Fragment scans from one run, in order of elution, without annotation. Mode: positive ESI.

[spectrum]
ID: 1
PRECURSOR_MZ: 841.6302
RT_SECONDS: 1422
79.054=5
839.664=5
841.631=100

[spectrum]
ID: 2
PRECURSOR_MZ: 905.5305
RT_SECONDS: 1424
431.223=3
458.210=3
459.217=12
460.224=6
465.149=5
467.200=3
479.163=18
480.168=8
481.177=7
493.179=13
494.186=20
495.191=12
496.188=7
497.193=3
507.193=5
539.185=7
567.215=17
568.219=6
569.212=5
626.228=10
627.237=100
628.239=37
629.235=36
630.237=10
841.630=12
903.561=6
905.533=19

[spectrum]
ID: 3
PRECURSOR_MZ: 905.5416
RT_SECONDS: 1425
458.209=4
459.218=13
460.223=7
465.147=5
467.199=5
479.163=15
480.168=8
481.172=5
493.178=15
494.185=21
495.192=15
496.187=5
497.189=4
507.195=4
539.184=7
567.216=17
568.218=7
569.213=6
625.266=4
626.229=10
627.236=100
628.240=43
629.236=37
630.237=11
841.632=9
903.566=4
905.534=22

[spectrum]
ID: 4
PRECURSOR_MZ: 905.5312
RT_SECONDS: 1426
445.200=4
458.209=5
459.217=15
460.226=8
465.147=6
467.200=6
479.164=20
480.167=10
481.177=9
493.179=22
494.186=28
495.192=18
496.184=6
497.192=5
507.197=5
539.184=7
567.215=24
568.219=8
569.214=5
625.265=4
626.229=11
627.238=100
628.240=41
629.236=37
630.237=10
841.631=6
903.561=4
905.534=25

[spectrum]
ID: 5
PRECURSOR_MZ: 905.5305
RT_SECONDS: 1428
431.223=4
458.209=5
459.219=14
460.224=8
465.149=6
467.201=5
479.163=17
480.169=13
481.178=8
493.179=14
494.188=24
495.193=16
496.186=8
497.192=5
507.198=4
539.187=8
567.217=21
568.220=9
569.216=5
625.267=5
626.231=12
627.238=100
628.241=40
629.237=37
630.238=10
841.632=6
903.565=4
905.535=24

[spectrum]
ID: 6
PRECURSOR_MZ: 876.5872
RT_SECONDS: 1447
432.191=6
433.195=6
433.236=4
434.200=3
434.242=7
435.246=6
446.207=8
447.212=9
448.218=9
449.224=5
459.219=5
460.223=12
461.228=21
462.234=22
463.239=12
464.243=4
506.227=5
507.229=6
533.255=4
534.258=12
535.262=16
536.264=7
593.274=7
594.279=17
595.281=20
596.286=10
873.581=28
874.584=100

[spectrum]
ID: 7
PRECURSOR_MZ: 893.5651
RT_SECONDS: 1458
495.179=4
509.195=5
510.202=22
511.205=8
523.210=3
524.218=11
525.221=4
538.233=3
539.242=100
540.245=35
541.248=6
583.232=3
614.251=4
615.258=33
616.261=13
893.555=57

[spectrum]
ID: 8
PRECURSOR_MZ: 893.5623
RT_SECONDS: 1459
495.179=4
509.194=4
510.203=26
511.206=8
523.210=4
524.219=13
525.222=5
538.234=4
539.242=100
540.245=39
541.248=7
583.232=4
614.250=4
615.258=32
616.261=13
893.555=60

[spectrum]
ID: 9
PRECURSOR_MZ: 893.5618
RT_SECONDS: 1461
495.179=3
509.195=5
510.202=22
511.206=9
523.210=3
524.217=13
525.221=5
539.242=100
540.245=37
541.248=6
583.231=4
614.250=3
615.258=33
616.261=12
893.555=63

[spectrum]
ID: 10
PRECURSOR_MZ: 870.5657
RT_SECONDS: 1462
417.207=10
419.222=7
431.187=33
432.192=17
432.230=9
433.200=8
433.238=39
434.244=18
445.202=42
446.209=34
447.217=32
448.222=10
459.218=69
460.225=100
461.232=77
462.236=20
473.233=15
474.239=8
477.228=7
505.223=35
506.227=12
519.239=12
533.255=82
534.258=28
592.268=26
593.276=83
594.279=28
870.565=22

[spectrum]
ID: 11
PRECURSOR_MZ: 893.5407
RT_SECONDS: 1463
495.178=3
509.194=4
510.202=25
511.205=8
523.210=4
524.218=15
525.221=5
538.234=3
539.241=100
540.245=39
541.248=7
583.231=4
614.249=4
615.258=34
616.261=13

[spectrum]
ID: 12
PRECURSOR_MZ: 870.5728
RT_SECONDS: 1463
417.207=10
419.222=7
431.187=32
432.192=18
432.230=9
433.200=8
433.238=40
434.244=18
445.202=42
446.209=34
447.217=32
448.222=9
459.218=70
460.225=100
461.232=80
462.236=21
473.233=15
474.239=9
477.228=7
505.223=36
506.227=11
519.239=12
533.255=84
534.258=29
592.268=27
593.276=86
594.279=29
870.566=25

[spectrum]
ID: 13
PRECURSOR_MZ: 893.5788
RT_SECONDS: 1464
495.179=3
509.194=5
510.202=25
511.206=8
524.218=13
525.221=4
538.234=3
539.242=100
540.245=34
541.248=5
583.232=4
614.249=4
615.258=31
616.260=13

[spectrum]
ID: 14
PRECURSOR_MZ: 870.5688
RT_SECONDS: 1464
417.207=10
419.223=7
431.187=32
432.193=17
432.230=9
433.201=8
433.239=39
434.244=18
445.202=42
446.209=34
447.217=31
448.222=9
459.218=69
460.225=100
461.232=75
462.237=20
473.234=14
474.239=9
477.228=7
505.224=34
506.227=11
519.239=12
533.255=82
534.258=29
592.269=27
593.276=86
594.280=29
870.566=25

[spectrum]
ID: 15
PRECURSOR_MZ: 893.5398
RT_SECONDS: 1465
495.180=3
509.194=4
510.202=22
511.206=8
523.210=3
524.218=10
525.221=4
539.242=100
540.245=38
541.248=5
583.232=3
614.250=4
615.258=32
616.261=11
617.264=3

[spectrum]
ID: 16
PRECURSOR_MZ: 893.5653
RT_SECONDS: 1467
509.195=5
510.202=28
511.206=9
524.219=11
525.222=5
538.234=4
539.241=100
540.245=36
541.248=6
583.231=3
614.249=4
615.258=32
616.260=12
893.555=59

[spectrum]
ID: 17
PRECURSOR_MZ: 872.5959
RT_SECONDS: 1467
417.207=11
419.222=8
431.187=35
432.192=20
432.230=9
433.200=9
433.238=40
434.243=20
445.202=43
446.208=37
447.217=34
448.221=11
459.218=66
460.225=100
461.232=81
462.236=24
473.233=14
474.239=9
505.223=34
506.227=13
519.238=11
533.255=86
534.258=34
592.268=31
593.275=98
594.279=37
595.282=8
870.564=19

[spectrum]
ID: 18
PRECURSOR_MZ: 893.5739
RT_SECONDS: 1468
495.179=3
509.195=5
510.203=23
511.206=8
523.210=4
524.218=11
525.221=3
539.242=100
540.245=34
541.249=6
583.231=4
614.250=5
615.257=34
616.261=12

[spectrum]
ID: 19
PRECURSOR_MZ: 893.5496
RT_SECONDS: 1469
495.180=4
509.195=4
510.203=24
511.207=7
523.211=3
524.218=15
525.221=4
539.242=100
540.245=34
541.249=5
583.231=3
614.250=5
615.258=32
616.261=12
893.556=60

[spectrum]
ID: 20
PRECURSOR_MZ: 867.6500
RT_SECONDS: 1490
417.206=7
419.222=4
431.186=22
431.222=5
432.194=7
432.229=7
433.237=26
434.244=7
445.201=29
446.208=18
447.217=19
459.217=49
460.224=67
461.232=46
473.232=10
474.239=4
476.256=4
477.227=5
487.249=5
491.242=5
505.222=27
518.230=4
519.238=7
533.253=68
534.256=6
592.267=23
593.274=100
594.277=8

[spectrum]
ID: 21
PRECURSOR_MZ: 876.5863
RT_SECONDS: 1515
432.190=13
433.194=9
433.237=9
434.241=17
435.245=13
445.202=9
446.206=17
447.210=25
448.217=16
449.222=10
459.218=10
460.222=29
461.227=46
462.233=45
463.238=27
464.241=9
506.227=8
507.228=9
534.258=25
535.261=28
536.264=14
593.274=24
594.278=70
595.281=100
596.285=60
597.288=9
873.579=21
874.582=94

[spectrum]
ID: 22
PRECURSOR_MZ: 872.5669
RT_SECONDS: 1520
417.208=6
418.214=4
431.187=15
432.193=9
432.231=5
433.239=21
434.244=10
445.203=21
446.209=17
447.217=14
448.223=5
459.219=40
460.226=54
461.233=42
462.237=12
473.234=8
474.240=5
505.224=13
506.227=5
519.239=5
533.256=36
534.259=14
592.269=26
593.278=100
594.280=62
595.284=13
870.567=8
872.578=43

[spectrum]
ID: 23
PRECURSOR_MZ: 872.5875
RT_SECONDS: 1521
417.208=6
418.214=4
431.187=15
432.193=8
432.231=5
433.239=21
434.244=10
445.203=21
446.209=18
447.217=14
448.222=5
459.219=40
460.225=55
461.233=42
462.237=13
473.234=8
474.240=5
505.224=13
506.227=5
519.239=5
533.255=35
534.259=14
592.269=25
593.278=100
594.280=59
595.283=13
870.567=7
872.577=42

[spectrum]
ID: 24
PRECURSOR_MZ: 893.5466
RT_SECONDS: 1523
495.177=5
509.193=4
510.202=25
511.205=9
512.211=2
523.211=4
524.217=10
525.221=4
538.232=2
539.241=70
540.244=25
541.246=5
583.231=3
614.251=4
615.257=41
616.260=16
617.263=4
893.554=100

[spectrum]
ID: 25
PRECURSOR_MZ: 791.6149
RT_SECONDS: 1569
563.408=5
791.616=100

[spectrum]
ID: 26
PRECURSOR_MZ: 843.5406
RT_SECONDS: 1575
405.206=9
419.224=5
420.231=7
421.237=4
433.236=4
445.202=7
446.209=5
447.217=8
460.226=10
461.230=6
473.197=13
488.220=15
489.224=5
491.209=8
503.244=54
504.248=17
521.254=7
565.244=100
566.248=36
567.251=10
843.545=16

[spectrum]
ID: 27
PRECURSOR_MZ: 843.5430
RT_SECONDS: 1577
405.208=6
406.213=4
419.223=4
420.231=8
421.238=4
434.245=4
445.200=7
446.207=4
447.219=7
448.220=3
460.225=8
461.232=4
473.198=8
478.236=3
488.221=13
491.207=4
503.244=47
504.248=19
521.255=7
565.245=100
566.247=33
567.250=8
843.540=12

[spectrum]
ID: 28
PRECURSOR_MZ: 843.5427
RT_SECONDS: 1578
391.190=4
404.200=3
405.209=8
418.213=3
419.224=5
420.231=10
421.236=3
431.185=4
433.239=5
445.203=7
447.219=4
459.184=4
460.226=11
461.231=5
473.199=9
477.228=3
487.214=3
488.221=19
489.226=5
491.206=6
503.245=54
504.249=18
505.250=5
521.257=5
565.246=100
566.248=42
567.251=7
843.544=16

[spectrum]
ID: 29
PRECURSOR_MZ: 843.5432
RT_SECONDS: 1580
405.207=11
419.222=4
420.229=8
421.237=5
433.237=5
445.203=8
446.206=4
447.217=7
448.223=4
459.180=4
460.225=11
461.230=5
473.196=12
474.204=3
477.228=4
478.235=4
487.210=5
488.220=15
489.223=6
491.207=5
503.244=60
504.247=20
521.255=6
565.244=100
566.248=35
567.251=7
843.542=15

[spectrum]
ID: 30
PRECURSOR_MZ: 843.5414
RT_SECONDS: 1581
405.207=11
406.213=5
419.223=6
420.230=9
421.238=4
433.240=5
445.202=8
446.208=5
447.217=10
448.222=5
459.219=4
460.225=10
461.232=6
473.198=12
474.202=4
478.235=4
487.214=4
488.220=21
489.223=7
491.209=5
503.244=60
504.247=21
505.252=4
521.254=8
565.245=100
566.248=41
567.250=7
843.542=19

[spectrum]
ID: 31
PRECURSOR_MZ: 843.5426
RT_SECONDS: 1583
405.208=7
419.223=3
420.231=7
421.237=3
433.238=3
445.203=6
446.209=4
447.217=7
448.224=4
459.182=3
460.225=9
461.231=4
473.198=7
478.236=3
487.212=4
488.220=13
489.225=4
491.208=6
503.245=48
504.247=19
521.255=6
565.245=100
566.248=37
567.250=7
843.542=16

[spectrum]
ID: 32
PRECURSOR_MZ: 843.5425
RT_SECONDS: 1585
404.200=3
405.208=6
419.224=4
420.231=7
421.238=4
433.236=3
445.202=7
447.218=6
459.181=3
460.225=9
461.229=4
473.197=9
474.202=4
478.234=3
487.212=4
488.221=15
489.225=5
491.206=5
503.244=55
504.248=17
505.248=3
521.253=5
522.259=4
565.244=100
566.247=33
567.249=7
843.541=13

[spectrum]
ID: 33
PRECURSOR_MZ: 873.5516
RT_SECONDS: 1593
417.207=4
419.221=4
431.187=12
432.191=6
433.238=15
434.243=8
445.202=17
446.207=14
447.217=13
448.219=4
459.218=21
460.225=42
461.231=32
462.236=10
473.234=6
474.238=4
491.244=4
505.222=13
519.236=4
533.254=31
534.258=15
535.261=4
592.268=14
593.275=52
594.279=25
595.256=4
595.281=4
871.572=100

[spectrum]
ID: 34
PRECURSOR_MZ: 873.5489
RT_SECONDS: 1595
417.208=5
431.186=15
432.192=9
432.228=5
433.199=6
433.239=20
434.243=11
445.202=22
445.237=4
446.209=19
447.216=20
448.222=6
459.218=32
460.224=55
461.232=47
462.236=12
473.233=9
474.239=6
505.223=17
506.226=6
519.237=5
533.255=42
534.258=18
592.266=12
593.275=56
594.278=22
595.279=5
871.572=100

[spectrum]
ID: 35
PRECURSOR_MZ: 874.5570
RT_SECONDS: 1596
431.185=7
432.190=13
433.200=5
433.237=12
434.243=9
445.201=9
446.206=11
447.214=14
448.220=9
459.217=13
460.224=40
461.230=31
462.236=17
463.240=5
474.237=5
505.221=8
506.226=9
533.254=17
534.258=25
535.233=7
535.261=5
592.269=6
593.275=24
594.279=33
595.254=7
595.279=7
871.575=10
872.576=100

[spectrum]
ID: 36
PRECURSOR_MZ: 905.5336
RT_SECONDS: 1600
445.202=5
458.208=4
459.219=23
460.224=12
465.149=9
466.152=4
467.200=8
479.163=26
480.169=13
481.176=12
482.163=4
493.179=24
494.186=34
495.192=26
496.188=11
497.191=7
507.196=7
539.185=12
567.216=47
568.220=20
569.216=15
625.268=5
626.229=15
627.237=63
628.240=21
629.235=19
630.236=6
905.536=100

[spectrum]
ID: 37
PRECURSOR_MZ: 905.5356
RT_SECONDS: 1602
444.194=5
458.211=5
459.218=24
460.225=13
465.149=10
467.199=11
479.164=33
480.169=16
481.172=12
482.171=5
493.180=25
494.186=33
495.192=21
496.191=13
497.191=9
507.195=8
539.185=10
540.188=5
541.185=5
567.217=51
568.221=18
569.215=18
626.230=8
627.237=58
628.240=22
629.236=22
630.239=7
905.535=100

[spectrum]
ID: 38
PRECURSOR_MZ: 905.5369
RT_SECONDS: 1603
431.224=5
443.187=5
458.208=8
459.218=28
460.224=14
465.147=8
466.153=6
467.201=9
479.164=30
480.170=19
481.177=10
482.183=6
493.179=26
494.186=39
495.190=25
496.186=13
507.194=9
539.186=13
541.183=6
552.192=6
567.216=46
568.219=18
569.214=14
626.230=11
627.237=55
628.239=24
629.235=17
905.534=100

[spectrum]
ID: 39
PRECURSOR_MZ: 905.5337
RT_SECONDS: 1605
431.223=7
443.188=5
445.203=5
458.209=5
459.218=22
460.223=14
465.148=7
467.200=9
479.164=30
480.169=13
481.166=12
482.169=5
493.179=26
494.186=35
495.192=28
496.187=12
497.191=6
507.196=7
539.184=13
567.216=52
568.219=20
569.215=16
626.229=13
627.238=61
628.240=24
629.237=20
630.238=6
905.535=100

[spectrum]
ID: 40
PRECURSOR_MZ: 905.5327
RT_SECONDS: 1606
431.222=4
443.186=6
459.218=18
460.223=10
465.147=6
467.201=6
479.163=29
480.168=14
481.173=10
482.167=4
493.179=22
494.186=32
495.192=20
496.186=12
497.189=5
507.194=6
539.184=15
540.187=4
553.196=4
567.215=46
568.219=16
569.214=14
626.229=13
627.237=61
628.239=25
629.234=19
630.236=6
905.534=100

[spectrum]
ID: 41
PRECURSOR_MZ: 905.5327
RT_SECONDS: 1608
431.221=5
443.187=6
458.209=7
459.217=25
460.222=13
465.146=6
467.198=7
479.163=33
480.168=15
481.162=10
482.176=4
493.179=26
494.185=35
495.190=22
496.185=11
497.190=6
507.193=6
539.184=13
541.183=5
567.215=47
568.219=18
569.213=16
626.229=14
627.236=57
628.238=23
629.235=19
630.238=7
905.534=100

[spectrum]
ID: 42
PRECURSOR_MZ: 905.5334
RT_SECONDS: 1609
431.222=6
458.209=5
459.217=24
460.223=13
465.146=9
466.152=5
467.198=7
479.162=31
480.167=17
481.164=11
482.167=6
493.178=26
494.185=34
495.190=25
496.185=11
497.188=7
507.193=8
539.183=13
540.187=6
567.214=45
568.218=18
569.213=16
626.229=14
627.235=61
628.237=27
629.234=20
630.237=6
905.533=100

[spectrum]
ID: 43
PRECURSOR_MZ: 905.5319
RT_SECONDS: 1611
431.222=5
443.187=5
444.195=5
458.210=6
459.218=24
460.224=13
465.149=10
467.200=8
479.163=29
480.170=17
481.173=11
482.170=5
493.179=29
494.186=39
495.193=26
496.186=12
497.191=6
507.195=7
539.184=15
540.188=5
567.216=53
568.219=18
569.214=17
626.229=12
627.236=59
628.240=22
629.234=21
905.534=100

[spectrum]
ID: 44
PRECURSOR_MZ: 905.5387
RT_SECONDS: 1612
431.223=5
443.187=5
445.202=5
458.210=5
459.218=24
460.225=13
465.149=8
467.200=9
479.164=27
480.169=15
481.170=10
493.180=26
494.187=34
495.192=27
496.186=12
497.191=7
507.196=6
539.186=11
567.216=46
568.220=17
569.216=16
570.218=5
626.230=14
627.237=57
628.240=23
629.237=20
630.236=6
905.536=100

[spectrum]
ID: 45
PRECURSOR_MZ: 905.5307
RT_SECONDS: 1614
431.224=4
443.186=4
458.210=5
459.218=19
460.225=10
465.147=6
467.199=7
479.163=24
480.169=13
481.174=10
493.179=20
494.186=30
495.191=20
496.186=9
497.191=6
507.196=6
539.185=11
540.187=5
567.216=46
568.220=15
569.215=14
570.219=4
626.228=14
627.237=65
628.240=27
629.236=22
630.238=6
905.535=100

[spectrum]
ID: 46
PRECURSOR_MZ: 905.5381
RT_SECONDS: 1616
443.188=6
458.209=6
459.218=18
460.224=12
465.148=8
466.155=4
467.198=7
479.163=27
480.168=14
481.176=13
482.169=5
493.179=23
494.186=34
495.191=22
496.186=11
497.190=5
507.194=6
539.185=11
540.188=6
567.216=50
568.219=18
569.214=16
626.229=13
627.236=60
628.239=20
629.235=21
630.237=6
905.534=100

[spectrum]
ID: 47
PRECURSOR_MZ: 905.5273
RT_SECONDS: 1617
443.186=6
445.199=4
458.210=5
459.218=22
460.224=13
465.148=8
466.154=4
467.200=8
479.164=30
480.170=16
481.175=12
482.177=5
493.180=26
494.186=37
495.192=24
496.186=11
497.191=7
507.195=8
539.185=15
567.216=50
568.220=20
569.215=15
626.230=14
627.237=64
628.239=26
629.236=21
630.238=6
905.535=100

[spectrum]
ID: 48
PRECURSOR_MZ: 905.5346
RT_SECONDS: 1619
431.223=4
443.187=4
458.210=4
459.218=19
460.224=11
465.147=7
467.200=8
479.164=29
480.169=13
481.174=11
482.170=5
493.179=23
494.186=31
495.191=24
496.187=9
497.190=7
507.194=6
539.185=11
567.216=43
568.219=16
569.214=17
570.216=5
626.229=13
627.236=58
628.239=20
629.235=20
630.237=7
905.534=100

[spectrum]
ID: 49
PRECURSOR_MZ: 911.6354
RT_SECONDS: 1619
497.186=5
570.216=6
571.219=5
630.237=5
631.239=5
843.647=100
844.650=52
845.653=16
909.538=22

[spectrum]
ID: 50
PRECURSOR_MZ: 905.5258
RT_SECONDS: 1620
431.223=7
443.186=5
458.209=6
459.217=25
460.223=13
465.147=9
467.200=9
479.163=30
480.168=16
481.174=12
482.172=5
493.179=30
494.186=38
495.191=29
496.187=11
497.189=8
507.194=8
539.184=15
540.187=5
567.216=51
568.219=19
569.215=17
626.229=12
627.236=57
628.239=26
629.235=17
630.238=6
905.535=100

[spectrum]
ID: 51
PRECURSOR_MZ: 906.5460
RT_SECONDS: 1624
458.208=8
459.217=33
460.223=19
461.229=8
465.147=9
466.152=9
467.199=12
479.163=44
480.170=24
481.163=17
493.179=34
494.186=53
495.190=38
496.184=22
497.190=12
507.195=8
539.185=23
540.188=8
541.184=8
567.216=72
568.219=29
569.214=27
626.229=19
627.237=91
628.239=41
629.236=34
630.237=11
906.537=100

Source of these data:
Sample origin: Pseudo-nitzschia multistriata
MS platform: Bruker Daltonics maXis series
Sample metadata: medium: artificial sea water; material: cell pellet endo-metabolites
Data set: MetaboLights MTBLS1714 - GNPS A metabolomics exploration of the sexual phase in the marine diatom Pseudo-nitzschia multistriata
